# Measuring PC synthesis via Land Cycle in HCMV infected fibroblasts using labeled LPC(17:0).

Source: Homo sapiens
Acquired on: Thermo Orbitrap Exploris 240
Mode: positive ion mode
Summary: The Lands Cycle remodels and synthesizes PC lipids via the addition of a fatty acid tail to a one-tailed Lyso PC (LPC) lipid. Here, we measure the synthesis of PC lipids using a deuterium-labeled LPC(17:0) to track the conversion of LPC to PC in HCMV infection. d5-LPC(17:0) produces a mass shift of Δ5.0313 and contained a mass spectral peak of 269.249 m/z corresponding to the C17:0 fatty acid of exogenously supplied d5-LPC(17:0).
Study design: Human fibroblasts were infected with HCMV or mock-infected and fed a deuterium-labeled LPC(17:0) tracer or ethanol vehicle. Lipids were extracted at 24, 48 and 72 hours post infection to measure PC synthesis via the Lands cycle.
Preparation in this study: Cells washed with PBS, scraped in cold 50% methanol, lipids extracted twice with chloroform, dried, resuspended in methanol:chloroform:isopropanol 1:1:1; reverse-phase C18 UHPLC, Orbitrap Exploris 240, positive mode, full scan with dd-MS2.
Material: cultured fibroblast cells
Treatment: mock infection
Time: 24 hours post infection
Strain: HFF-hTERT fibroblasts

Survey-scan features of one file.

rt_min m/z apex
12.36 968.8628 2.1e5
12.36 919.7706 1.7e5
12.36 536.1651 9.9e4
12.36 277.1797 7.6e4
12.36 563.4134 6.2e4
12.36 678.3630 6.2e4
12.36 527.3194 6.0e4
12.38 914.8153 7.3e5
12.38 931.7706 6.9e5
12.38 977.8348 4.7e5
12.38 740.7275 3.9e5
12.38 603.5345 3.4e5
12.38 656.6335 2.7e5
12.38 1350.2057 2.2e5
12.38 947.7451 1.5e5
12.38 992.7487 1.3e5
12.38 787.7144 1.3e5
12.38 958.8421 9.5e4
12.38 677.5623 9.2e4
12.38 965.7298 8.9e4
12.38 856.7432 7.9e4
12.38 989.8344 7.3e4
12.38 209.2012 6.9e4
12.39 1002.8471 3.1e5
12.39 765.5932 2.5e5
12.39 1060.9252 2.5e5
12.39 814.7430 2.3e5
12.39 975.7583 1.6e5
12.39 802.7428 1.6e5
12.39 786.7110 1.5e5
12.39 1333.2496 1.3e5
12.39 856.7736 9.8e4
12.39 726.7117 9.5e4
12.39 617.4659 6.4e4
12.41 869.7553 4.4e5
12.41 906.8467 1.9e5
12.41 1008.8942 9.3e4
12.41 885.7289 8.8e4
12.41 1584.3888 8.5e4
12.42 1022.9097 2.6e5
12.42 776.7268 2.2e5
12.42 383.3672 2.0e5
12.42 973.7605 1.2e5
12.42 1086.9412 1.2e5
12.42 713.6478 6.0e4
12.42 720.4101 5.5e4
12.43 764.7269 7.3e5
12.43 715.5783 6.6e5
12.43 736.6959 6.1e5
12.43 957.7869 5.1e5
12.43 1376.2209 3.9e5
12.43 1371.2655 3.0e5
12.43 721.6596 2.2e5
12.43 1338.2054 2.0e5
12.43 994.8783 1.6e5
12.43 1334.2526 1.1e5
12.43 649.5890 1.0e5
12.43 708.6645 8.8e4
12.43 1089.8810 8.7e4
12.43 784.5824 7.9e4
12.45 882.7888 2.2e5
12.45 1364.2213 1.5e5
12.45 966.8831 9.4e4
12.45 789.6190 7.2e4
12.46 940.8316 5.0e5
12.46 945.7869 9.7e4
12.46 429.1455 8.8e4
12.47 967.8870 9.5e4
12.47 906.2578 8.0e4
12.49 1795.4847 1.1e5
12.49 907.2582 8.3e4
12.50 979.8506 4.9e5
12.50 895.7713 4.2e5
12.50 908.8041 2.0e5
12.50 918.8833 1.5e5
12.50 834.7899 1.4e5
12.50 1048.9257 1.1e5
12.50 911.7447 9.5e4
12.51 675.6045 4.8e5
12.51 854.7738 4.7e5
12.51 775.6354 3.7e5
12.51 1062.9412 3.6e5
12.51 754.7433 2.2e5
12.51 968.7688 2.2e5
12.51 670.6495 2.1e5
12.51 971.8817 1.9e5
12.51 1052.8626 1.8e5
12.51 1317.1151 1.6e5
12.51 992.8990 1.5e5
12.51 371.3671 1.1e5
12.51 990.8472 1.1e5
12.51 839.7453 7.0e4
12.51 573.4399 6.8e4
12.51 691.5787 6.6e4
12.51 878.7275 6.5e4
12.51 732.6649 5.9e4
12.51 769.6730 5.7e4
12.53 579.5345 1.9e5
12.53 703.5780 1.6e5
12.53 983.8024 1.4e5
